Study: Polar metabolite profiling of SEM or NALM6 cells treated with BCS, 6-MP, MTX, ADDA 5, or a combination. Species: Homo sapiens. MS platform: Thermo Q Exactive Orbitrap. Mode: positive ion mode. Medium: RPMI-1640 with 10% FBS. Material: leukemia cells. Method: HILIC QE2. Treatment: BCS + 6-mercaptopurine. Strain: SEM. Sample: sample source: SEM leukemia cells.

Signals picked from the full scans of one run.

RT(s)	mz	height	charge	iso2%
229	100.063	1.7e6	-	-
236	343.113	4.2e6	-	-
236	172.060	1.8e6	1	-
237	122.071	4.8e6	-	-
242	122.071	5.3e6	-	-
242	180.087	4.3e6	1	-
246	98.071	2.5e7	-	-
246	113.071	3.0e6	-	-
247	97.076	2.7e6	1	-
247	73.076	2.2e6	-	-
249	140.082	5.1e6	-	-
249	126.103	2.3e6	-	-
249	301.102	1.8e6	1	-
250	85.076	2.3e7	-	-
253	445.977	6.7e7	1	12
253	136.062	9.9e6	1	-
256	257.076	1.7e7	1	-
256	143.082	7.4e6	1	-
256	410.940	2.1e6	-	-
265	101.071	5.1e6	-	-
266	481.048	3.0e6	1	-
266	309.065	1.5e6	-	-
271	117.085	4.3e6	1	-
273	85.076	1.8e7	-	-
275	122.071	3.8e6	-	-
276	98.071	2.9e7	-	-
281	289.055	6.8e6	1	2
284	98.071	3.3e7	-	-
284	101.071	4.9e6	-	-
284	176.114	4.8e6	-	-
284	126.103	1.8e6	-	-
288	85.076	2.0e7	-	-
288	140.082	4.8e6	-	-
289	241.064	5.6e6	1	6
289	122.071	3.9e6	-	-
292	166.086	7.1e6	-	-
292	83.060	3.2e6	-	-
294	129.105	1.4e7	-	-
298	176.113	1.3e7	-	-
298	120.081	6.1e6	1	-
312	173.092	5.9e6	-	-
317	132.102	5.3e6	-	-
317	126.102	1.7e6	-	-
318	173.092	6.5e6	1	-
324	98.071	2.7e7	-	-
324	139.119	5.5e6	-	-
327	132.102	1.2e7	1	-
327	86.096	3.8e6	-	-
327	92.110	2.2e6	-	-
328	125.090	1.4e7	-	-
331	414.005	8.8e7	1	8
331	809.977	1.2e7	1	23
331	378.968	2.9e6	1	10
334	192.087	3.1e6	1	-
337	126.102	1.8e6	-	-
339	255.043	1.7e7	1	5
340	140.082	4.9e6	-	-
340	99.055	2.3e6	-	-
340	99.079	1.6e6	-	-
341	125.090	1.4e7	1	-
341	241.027	6.8e6	1	4
341	124.082	1.8e6	-	-
341	85.040	1.6e6	-	-
343	98.071	3.6e7	1	-
346	415.097	3.1e6	1	-
352	86.096	1.1e7	1	-
352	245.065	1.6e6	-	-
353	139.119	1.3e7	-	-
353	263.076	2.1e6	1	-
354	132.102	2.6e7	1	-
354	92.110	5.4e6	-	-
356	118.086	7.6e6	1	-
356	103.087	2.1e6	-	-
359	98.071	4.7e7	-	-
359	85.076	3.3e7	1	-
359	284.069	1.5e7	1	4
359	101.071	1.4e7	1	-
359	140.082	9.8e6	1	-
359	126.102	5.7e6	1	-
359	83.060	5.3e6	-	-
359	139.098	2.3e6	-	-
359	153.077	2.1e6	-	-
359	76.039	1.6e6	-	-
360	122.071	7.4e6	1	-
360	151.098	5.0e6	1	-
360	137.082	4.6e6	1	-
360	167.093	3.4e6	1	-
360	153.113	3.2e6	1	-
360	165.113	2.1e6	1	-
360	192.124	1.6e6	1	-
362	142.097	4.1e6	1	-
363	418.961	1.8e6	-	-
368	124.087	2.0e8	1	-
368	132.102	7.7e6	-	-
368	139.119	4.7e6	-	-
368	86.096	3.4e6	-	-
372	140.082	7.4e6	-	-
372	112.087	4.1e6	-	-
372	188.071	3.0e6	1	-
372	87.092	2.4e6	1	-
372	199.108	1.9e6	-	-
375	156.072	1.8e7	-	-
375	150.058	8.1e6	1	6
375	102.055	5.7e6	-	-
375	120.066	3.6e6	-	-
375	125.082	2.3e6	-	-
375	178.109	2.0e6	1	9
375	109.063	1.9e6	-	-
375	166.109	1.8e6	-	-
379	138.049	5.2e6	-	-
379	203.103	2.4e6	1	-
379	133.032	2.1e6	1	-
385	101.071	1.0e7	1	-
387	120.066	4.4e6	-	-
388	159.076	3.1e6	1	-
388	222.097	1.6e6	-	-
390	98.071	4.6e7	1	-
390	140.082	5.8e6	-	-
390	141.066	5.0e6	1	-
390	83.060	4.0e6	-	-
390	81.045	3.6e6	1	-
390	149.082	3.2e6	-	-
390	99.055	2.1e6	-	-
390	85.040	1.7e6	-	-
390	111.066	1.7e6	-	-
390	418.960	1.6e6	-	-
395	98.071	3.7e7	-	-
395	85.076	1.3e7	-	-
398	102.055	4.6e6	-	-
401	98.071	4.0e7	1	-
401	85.076	1.6e7	1	-
401	101.071	7.7e6	-	-
401	140.082	6.4e6	-	-
401	99.055	1.7e6	-	-
419	98.071	2.4e7	-	-
421	222.097	2.2e6	1	-
421	158.154	1.7e6	1	-
422	120.066	1.1e7	1	-
422	118.086	6.9e6	1	-
422	124.100	5.5e6	-	-
422	77.091	2.2e6	-	-
425	98.071	2.1e7	-	-
430	85.076	1.0e7	-	-
431	157.061	6.3e6	-	-
431	124.100	3.6e6	-	-
431	139.050	2.7e6	-	-
434	101.071	9.0e6	1	-
434	126.103	3.5e6	1	-
434	87.092	2.2e6	-	-
434	149.082	2.2e6	-	-
434	97.076	2.0e6	-	-
434	81.045	1.9e6	-	-
434	99.055	1.8e6	-	-
434	128.118	1.6e6	-	-
434	99.075	1.6e6	1	-
436	116.071	1.9e8	1	-
436	122.084	3.2e7	-	-
436	118.086	4.7e6	-	-
436	70.065	4.4e6	-	-
436	257.076	3.2e6	1	-
436	229.082	2.9e6	1	-
436	127.050	2.5e6	-	-
436	75.076	2.2e6	-	-
436	192.050	2.0e6	-	-
436	282.083	1.9e6	1	-
440	98.071	2.1e7	-	-
440	85.076	1.0e7	-	-
446	85.076	8.2e6	-	-
446	101.071	4.0e6	-	-
446	97.076	1.6e6	-	-
447	116.071	1.2e8	-	-
447	122.084	1.9e7	-	-
447	378.139	6.0e6	1	-
447	247.092	3.4e6	1	-
447	122.071	3.1e6	-	-
447	137.082	1.9e6	-	-
449	263.076	4.5e7	1	2
449	245.065	2.4e7	1	1
449	136.076	6.8e6	1	-
449	206.102	4.0e6	1	-
449	115.039	4.0e6	1	-
449	285.058	3.7e6	1	-
449	130.068	2.5e6	-	-
449	187.071	2.0e6	-	-
449	219.098	1.9e6	1	-
453	192.108	2.3e7	-	-
453	182.081	1.3e7	1	-
453	145.100	8.6e6	-	-
453	174.085	6.1e6	-	-
453	118.086	6.0e6	-	-
453	165.055	4.6e6	1	-
453	130.068	4.4e6	-	-
453	256.093	3.7e6	1	-
453	454.177	3.0e6	1	-
453	123.044	2.9e6	1	-
453	127.076	2.8e6	-	-
453	444.150	1.9e6	-	-
453	156.074	1.9e6	-	-
453	188.101	1.7e6	-	-
455	124.087	1.2e8	1	-
456	85.076	5.3e6	-	-
458	189.087	7.6e6	-	-
458	171.076	3.8e6	1	-
464	162.112	1.0e7	1	-
464	292.102	2.5e6	1	-
464	217.082	2.3e6	1	-
466	124.087	9.8e7	-	-
466	98.071	1.9e7	-	-
466	85.076	3.3e6	-	-
469	212.095	7.1e6	-	-
469	278.087	6.3e6	1	-
469	250.092	3.0e6	1	-
469	146.118	2.3e6	1	-
469	307.065	2.3e6	1	-
471	230.027	1.2e7	1	1
471	274.103	5.6e6	1	3
471	208.045	4.9e6	1	-
471	120.066	4.2e6	-	-
471	190.035	3.7e6	1	-
471	318.079	2.8e6	1	-
471	174.040	2.2e6	-	-
471	156.029	2.0e6	1	-
471	102.055	1.7e6	-	-
471	275.087	1.7e6	1	24
471	230.113	1.6e6	1	-
472	229.082	2.8e6	1	-
472	147.029	1.7e6	-	-
475	85.076	1.3e7	-	-
475	101.071	3.2e6	-	-
475	140.082	2.7e6	1	-
477	103.087	1.7e6	-	-
480	124.087	1.4e8	-	-
480	85.076	2.3e7	-	-
480	87.092	2.2e6	-	-
480	128.118	2.2e6	-	-
480	99.079	2.0e6	-	-
480	126.102	1.9e6	1	-
480	112.087	1.9e6	1	-
480	111.092	1.6e6	-	-
483	122.071	2.2e6	1	9
483	179.093	1.7e6	-	-
483	137.082	1.6e6	-	-
484	166.053	9.5e6	-	-
484	249.108	5.8e6	1	-
484	525.146	3.7e6	1	-
484	362.085	2.0e6	-	-
484	329.061	1.8e6	1	-
486	125.090	9.6e6	-	-
490	166.053	1.3e7	1	23
490	155.045	6.1e6	-	-
490	172.067	2.3e6	-	-
490	162.076	2.0e6	-	-
490	256.045	1.8e6	1	-
490	123.055	1.7e6	-	-
490	149.027	1.7e6	-	-
490	138.038	1.6e6	-	-
492	203.066	8.9e7	1	1
492	185.056	5.7e7	1	-
492	167.045	3.1e7	1	1
492	225.048	3.5e6	1	-
492	247.092	2.7e6	-	-
492	204.086	2.0e6	-	-
495	414.005	2.3e6	-	-
496	137.035	2.6e7	-	-
496	121.040	2.8e6	-	-
496	139.050	2.6e6	-	-
498	178.071	8.8e6	1	-
498	155.045	5.5e6	1	-
498	235.092	3.9e6	1	-
498	187.071	3.0e6	1	-
499	247.057	8.4e6	1	3
499	250.092	2.7e6	1	-
499	269.039	2.3e6	1	-
501	323.012	1.0e7	1	9
501	217.082	8.0e6	1	-
501	319.005	5.6e6	1	8
501	236.076	2.1e6	1	-
501	293.098	2.0e6	1	-
503	124.087	6.8e6	-	-
508	202.035	3.2e7	1	1
509	192.050	1.3e7	1	1
509	156.029	1.6e6	-	-
511	257.077	3.7e6	1	-
512	230.027	7.4e6	1	-
512	304.066	2.5e6	1	-
512	319.077	2.2e6	1	-
514	232.043	5.2e6	1	-
514	148.060	3.7e6	1	-
514	214.032	2.4e6	1	-
514	166.071	1.8e6	-	-
515	219.098	7.4e6	1	-
515	263.087	3.0e6	1	-
517	194.066	3.7e6	1	6
517	150.076	2.3e6	-	-
517	238.092	2.1e6	1	-
517	201.087	1.8e6	1	-
518	147.029	2.7e6	-	-
518	206.066	1.8e6	-	-
520	212.095	1.4e7	1	5
520	174.040	7.5e6	1	-
520	208.045	3.4e6	1	-
520	713.066	3.4e6	1	85
520	190.035	3.3e6	1	-
520	711.069	2.8e6	1	-
520	338.050	2.2e6	-	-
520	340.047	1.8e6	-	-
520	717.060	1.6e6	-	-
520	266.087	1.6e6	-	-
521	203.066	4.4e7	1	1
521	185.056	1.5e7	1	-
521	132.076	2.9e6	-	-
521	709.072	1.6e6	-	-
523	120.066	2.7e7	1	-
523	233.077	2.1e7	1	-
523	125.076	1.3e7	-	-
523	215.066	8.2e6	1	2
523	102.055	6.7e6	1	-
523	86.060	5.1e6	1	-
523	74.060	3.1e6	-	-
523	107.065	2.5e6	-	-
523	78.067	2.0e6	-	-
524	132.066	1.3e8	1	1
524	133.069	7.6e6	1	-
524	225.048	2.1e6	1	9
524	197.056	1.9e6	-	-
528	441.162	2.8e7	1	3
530	132.076	1.2e7	1	-
531	258.110	1.3e8	1	1
531	94.062	1.6e6	-	-
533	156.077	8.8e6	1	1
533	118.079	3.5e6	-	-
533	251.124	1.7e6	1	-
534	165.088	1.5e7	-	-
536	148.060	3.5e6	-	-
537	94.062	4.1e6	-	-
537	170.058	3.7e6	-	-
537	90.055	2.5e6	-	-
540	323.094	2.4e6	1	4
540	430.109	1.7e6	1	-
542	345.056	3.9e6	1	-
542	232.043	1.7e6	1	-
542	268.102	1.6e6	-	-
542	367.038	1.6e6	1	-
543	170.058	1.3e7	1	-
545	348.070	3.3e6	1	-
546	146.092	2.9e6	-	-
548	84.044	9.9e6	-	-
548	171.076	4.0e6	-	-
549	104.107	1.3e7	1	-
549	249.108	2.9e6	-	-
549	132.065	2.4e6	-	-
550	664.116	1.2e7	1	5
550	171.076	7.2e6	-	-
550	147.069	1.6e6	-	-
552	84.044	2.5e7	-	-
552	130.054	2.0e6	-	-
552	147.081	1.7e6	-	-
553	126.022	1.7e7	1	4
553	201.051	1.6e6	-	-
555	147.076	3.7e8	1	1
555	171.076	9.5e6	1	-
555	101.071	9.3e6	1	-
556	130.050	4.1e8	1	1
556	131.053	2.4e7	1	-
556	148.073	2.9e6	-	-
559	233.077	5.9e6	1	-
562	116.034	2.8e6	-	-
564	177.039	7.2e6	1	11
564	141.018	2.1e6	-	-
565	106.050	2.3e6	-	-
565	129.018	1.7e6	1	-
567	133.061	6.6e7	1	1
567	263.087	5.6e7	1	1
567	245.077	7.8e6	1	-
567	87.055	7.3e6	1	-
567	116.034	3.3e6	1	-
567	360.060	1.8e6	-	-
568	361.057	7.3e6	1	-
568	336.090	4.3e6	1	4
569	333.086	2.8e7	1	4
569	106.050	6.4e6	1	-
569	191.066	4.7e6	1	-
569	383.038	4.7e6	1	-
569	192.050	4.6e6	1	-
569	104.071	2.5e6	-	-
569	166.071	1.8e6	-	-
569	232.043	1.6e6	-	-
571	294.081	5.6e6	1	2
571	224.076	3.2e6	1	-
571	250.092	3.2e6	1	-
571	118.086	3.1e6	-	-
571	276.071	2.0e6	1	-
572	162.076	1.3e7	-	-
572	391.098	1.7e6	1	-
575	252.108	2.4e6	1	-
577	84.044	2.3e7	1	-
577	148.054	1.7e6	-	-
580	148.060	2.5e8	1	1
580	84.044	2.3e7	1	-
580	102.055	1.8e7	1	-
